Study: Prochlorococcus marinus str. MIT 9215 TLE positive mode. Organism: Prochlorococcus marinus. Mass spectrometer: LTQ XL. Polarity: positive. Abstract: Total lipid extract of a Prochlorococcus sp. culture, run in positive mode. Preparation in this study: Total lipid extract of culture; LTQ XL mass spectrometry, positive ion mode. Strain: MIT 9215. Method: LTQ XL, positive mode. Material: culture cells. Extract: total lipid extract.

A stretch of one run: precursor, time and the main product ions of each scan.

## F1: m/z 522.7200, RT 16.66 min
# Mass,rel_int
270.2898,740
298.3693,999

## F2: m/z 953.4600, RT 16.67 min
# Mass,rel_int
607.2464,84
625.2432,562
626.3329,41
643.1690,551
644.2137,34
675.2296,999
676.2807,70

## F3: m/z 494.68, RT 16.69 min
# Mass,rel_int
270.2728,999
271.3360,182
439.2225,72
494.6837,35

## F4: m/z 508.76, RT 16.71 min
# Mass,rel_int
256.2390,491
270.3082,846
271.3267,123
282.3234,58
284.3369,999
298.3303,653
447.2519,35
465.2044,87
490.3079,30
491.3078,33

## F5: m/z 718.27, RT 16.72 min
# Mass,rel_int
285.2402,838
311.2003,448
521.4480,268
538.1789,162
539.2153,655
576.6483,336
577.5531,999
699.3354,287
700.4250,375
701.4858,135

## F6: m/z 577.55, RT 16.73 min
# Mass,rel_int
175.1871,267
187.1091,151
235.2031,999
266.3149,341
322.2604,305
323.3949,467
349.3198,246
485.6957,237
503.6824,444
559.5075,193

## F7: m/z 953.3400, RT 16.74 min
# Mass,rel_int
607.3251,73
625.2448,606
643.1191,531
675.2097,999

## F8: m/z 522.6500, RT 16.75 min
# Mass,rel_int
270.2779,849
271.3214,126
298.3464,999

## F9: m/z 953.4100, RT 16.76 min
# Mass,rel_int
607.2784,82
625.2496,570
642.5643,41
643.2354,491
675.2533,999

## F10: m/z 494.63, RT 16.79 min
# Mass,rel_int
268.2648,34
270.3035,999
271.3157,156
298.3341,289
439.2306,38

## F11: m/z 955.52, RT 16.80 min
# Mass,rel_int
607.2142,37
625.2936,445
626.2916,274
627.2559,129
643.2048,409
644.1993,277
645.2062,140
675.2593,999
676.2418,549
677.2208,250

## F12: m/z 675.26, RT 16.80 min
# Mass,rel_int
625.1929,819
626.2283,420
642.0687,37
643.1871,999
644.1681,388

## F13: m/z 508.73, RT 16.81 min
# Mass,rel_int
256.3020,453
270.3211,804
282.2487,45
284.3251,999
285.3422,173
298.3552,756
447.0612,66
465.3055,84
480.2110,34
491.3141,44

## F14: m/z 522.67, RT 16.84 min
# Mass,rel_int
270.2591,808
271.3354,145
298.3208,999

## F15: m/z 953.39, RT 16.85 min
# Mass,rel_int
607.2769,84
625.2222,539
643.1436,532
675.2126,999

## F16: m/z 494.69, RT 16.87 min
# Mass,rel_int
242.2772,738
298.3334,999
299.3695,235
383.2427,39
439.2800,172
467.3718,33
476.2332,41

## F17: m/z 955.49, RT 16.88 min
# Mass,rel_int
608.2300,37
625.2677,399
626.2165,268
627.2259,140
643.2375,429
644.2100,258
645.2077,116
675.2758,999
676.2561,536
677.2530,220

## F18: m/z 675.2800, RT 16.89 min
# Mass,rel_int
625.2582,823
626.2072,440
643.1608,999
644.2199,382

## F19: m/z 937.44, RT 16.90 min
# Mass,rel_int
554.2081,60
627.2426,999
628.2337,183
659.2474,112

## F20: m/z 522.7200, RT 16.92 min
# Mass,rel_int
270.2971,855
298.3561,999
299.3445,191

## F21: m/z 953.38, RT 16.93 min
# Mass,rel_int
607.2292,89
625.1974,556
642.2648,31
643.1690,513
675.2027,999

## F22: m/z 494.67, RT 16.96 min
# Mass,rel_int
242.2935,237
270.2952,999
439.2825,73

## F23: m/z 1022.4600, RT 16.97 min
# Mass,rel_int
313.3716,64
437.2775,222
463.1594,238
464.3939,66
465.2747,999
523.5697,145
675.4010,49
748.8781,52
749.4955,229
777.6272,86

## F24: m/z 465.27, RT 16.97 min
# Mass,rel_int
191.0336,88
208.9607,137
219.0486,64
221.1558,75
237.2713,359
239.2004,999
257.2716,62
347.3473,88
446.3615,71
447.3219,217

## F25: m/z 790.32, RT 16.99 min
# Mass,rel_int
631.2972,195
632.3238,134
649.2912,326
650.2875,158
692.3150,312
702.4352,157
710.2889,217
730.3101,205
758.2343,999
772.3515,481

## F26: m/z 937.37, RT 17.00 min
# Mass,rel_int
554.2158,47
627.2108,999
628.1865,102
659.2449,128

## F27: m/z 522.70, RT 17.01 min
# Mass,rel_int
268.3232,35
270.2978,735
298.3065,999

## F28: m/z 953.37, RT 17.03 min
# Mass,rel_int
607.2719,80
625.2119,564
643.1323,488
675.2159,999

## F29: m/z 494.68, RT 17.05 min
# Mass,rel_int
242.2823,239
270.2897,999
298.3683,337
439.1948,115

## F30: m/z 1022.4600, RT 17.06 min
# Mass,rel_int
313.3355,36
437.1828,242
463.2435,294
465.1212,999
523.4720,120
551.6564,37
675.3296,35
747.4528,48
749.3461,232
777.5355,90

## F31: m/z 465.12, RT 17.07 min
# Mass,rel_int
191.0030,113
193.0134,110
209.0096,181
237.2369,310
239.0417,999
257.2614,103
346.4031,84
347.3563,199
429.2189,64
447.2751,321

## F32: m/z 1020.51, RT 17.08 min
# Mass,rel_int
708.0681,357
709.3882,322
740.3218,999
741.3928,451
742.3425,649
765.4279,438
959.7960,708
987.5386,337
1000.7867,490
1001.6711,464

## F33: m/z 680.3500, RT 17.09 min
# Mass,rel_int
495.4786,238
587.2874,174
607.2281,179
619.1256,160
623.1696,210
624.3314,160
645.4212,159
661.2197,376
662.3383,357
663.3658,999

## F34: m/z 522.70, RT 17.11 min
# Mass,rel_int
271.3286,999
284.1516,164
461.2964,120
480.1450,125
493.3533,314
494.2609,125
495.2455,187
504.1684,244
506.2184,257
508.2287,177

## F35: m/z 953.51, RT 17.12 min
# Mass,rel_int
607.2219,82
625.2008,624
626.2325,51
643.1060,532
644.1625,52
675.2160,999
676.2107,79

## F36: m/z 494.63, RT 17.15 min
# Mass,rel_int
242.2826,232
268.3054,50
270.2961,999
298.3625,305
383.1294,31
439.2255,161
467.2884,49
479.2102,31
480.2291,33

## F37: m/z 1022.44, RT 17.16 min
# Mass,rel_int
313.3248,61
437.1891,316
463.2343,528
464.3807,162
465.2240,999
523.4615,184
747.3906,85
748.6208,66
749.5515,205
777.5793,89

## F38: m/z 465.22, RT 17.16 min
# Mass,rel_int
193.0512,114
209.0274,143
237.2308,318
239.0988,999
257.2630,156
347.2478,147
410.3080,83
429.3811,117
446.4595,100
447.2819,266

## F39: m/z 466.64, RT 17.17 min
# Mass,rel_int
214.2059,70
240.2679,43
242.2726,999
243.2964,116
268.3062,67
405.2513,44
421.3943,39
439.2253,73
449.3296,37
450.7424,44

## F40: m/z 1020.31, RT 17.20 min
# Mass,rel_int
437.2831,230
461.1954,227
463.1888,999
465.3028,289
740.3332,287
741.2908,238
747.4133,293
765.6157,519
793.5036,404
958.5207,210

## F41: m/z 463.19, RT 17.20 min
# Mass,rel_int
135.0524,189
257.1698,388
303.1767,191
321.3483,698
327.1634,363
329.2206,737
345.2464,888
408.9912,585
427.2052,999
445.3547,549

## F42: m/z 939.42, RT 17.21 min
# Mass,rel_int
554.2688,33
627.2547,999
628.2289,542
629.2087,240
659.1948,162
660.2256,72
661.2372,31

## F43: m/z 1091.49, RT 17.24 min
# Mass,rel_int
578.2197,95
611.2477,223
627.3796,317
628.2483,540
629.2206,136
795.2676,216
813.2607,204
906.4236,999
907.4766,288
937.2875,155

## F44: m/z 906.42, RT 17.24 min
# Mass,rel_int
568.2601,194
569.3760,33
578.2355,347
627.1966,63
628.2131,999
629.3507,40
846.4921,30

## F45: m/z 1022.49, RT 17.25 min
# Mass,rel_int
313.2748,86
437.1876,331
463.1935,719
464.2829,223
465.2481,999
523.4773,178
747.4414,126
749.4749,258
775.4469,78
777.5695,74

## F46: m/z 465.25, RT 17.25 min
# Mass,rel_int
191.0102,130
208.9926,138
237.2919,374
239.0687,999
330.4110,142
346.2955,176
347.2847,142
410.2236,118
428.2747,165
447.2898,220

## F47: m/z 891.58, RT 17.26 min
# Mass,rel_int
553.2618,51
581.2990,42
611.3228,622
612.3046,999
613.2320,564
614.2327,65
752.4630,38

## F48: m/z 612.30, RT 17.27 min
# Mass,rel_int
535.3306,37
536.2653,41
551.2750,831
552.2653,999
553.2700,454
579.1669,59
580.2575,109
581.2267,57

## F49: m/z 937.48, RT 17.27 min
# Mass,rel_int
554.2106,56
627.2431,999
628.1850,255
659.1967,104

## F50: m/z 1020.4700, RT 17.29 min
# Mass,rel_int
437.2849,230
461.1925,179
463.2084,999
464.2299,97
465.2483,316
523.4406,131
747.4130,250
749.5488,111
765.4317,316
793.4785,261

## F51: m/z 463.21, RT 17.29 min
# Mass,rel_int
237.1796,178
321.2762,999
327.2502,438
329.2660,943
345.2875,950
347.2528,391
391.2904,378
409.3396,641
427.2550,791
445.2120,470

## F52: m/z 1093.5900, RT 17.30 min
# Mass,rel_int
611.2949,184
627.3104,210
628.2517,409
629.2504,235
795.2268,153
813.2489,216
814.2953,121
906.4025,999
907.4055,648
908.3972,312

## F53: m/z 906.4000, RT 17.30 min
# Mass,rel_int
568.2171,203
569.2896,115
578.2333,397
579.2404,158
596.3530,37
610.0468,34
627.4124,97
628.2148,999
629.3250,350

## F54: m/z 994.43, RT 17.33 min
# Mass,rel_int
313.1981,45
435.1806,64
437.2187,999
465.3719,58
523.4553,112
714.3234,137
715.2560,131
716.2137,91
721.3441,173
749.5427,109

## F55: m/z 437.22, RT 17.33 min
# Mass,rel_int
180.9861,63
191.0303,120
193.0056,160
209.1436,245
211.1607,999
229.2080,123
419.1084,240

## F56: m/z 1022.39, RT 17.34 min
# Mass,rel_int
437.1469,364
463.2288,919
464.2150,181
465.1956,999
523.5106,168
747.4048,199
749.4821,254
765.4963,186
775.4368,127
793.5326,110

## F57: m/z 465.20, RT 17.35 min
# Mass,rel_int
191.0079,167
193.1339,185
209.0383,169
237.1535,497
239.2730,999
257.2613,155
330.3185,227
428.2949,173
446.2419,166
447.3419,297

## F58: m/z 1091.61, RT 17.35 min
# Mass,rel_int
578.2350,80
611.3023,199
627.2463,198
628.2566,436
629.2545,129
795.3152,131
813.3236,161
906.4255,999
907.4232,416
937.3484,102

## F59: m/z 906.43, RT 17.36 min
# Mass,rel_int
568.2454,190
569.2328,68
578.1978,373
579.2505,79
596.2067,36
627.4240,98
628.2470,999
629.1968,224
846.3226,34

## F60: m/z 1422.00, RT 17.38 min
# Mass,rel_int
1077.9315,226
1090.0955,528
1142.7555,253
1189.5001,345
1190.1318,314
1265.8054,230
1290.0500,999
1364.1243,324
1387.6952,261
1389.8658,526
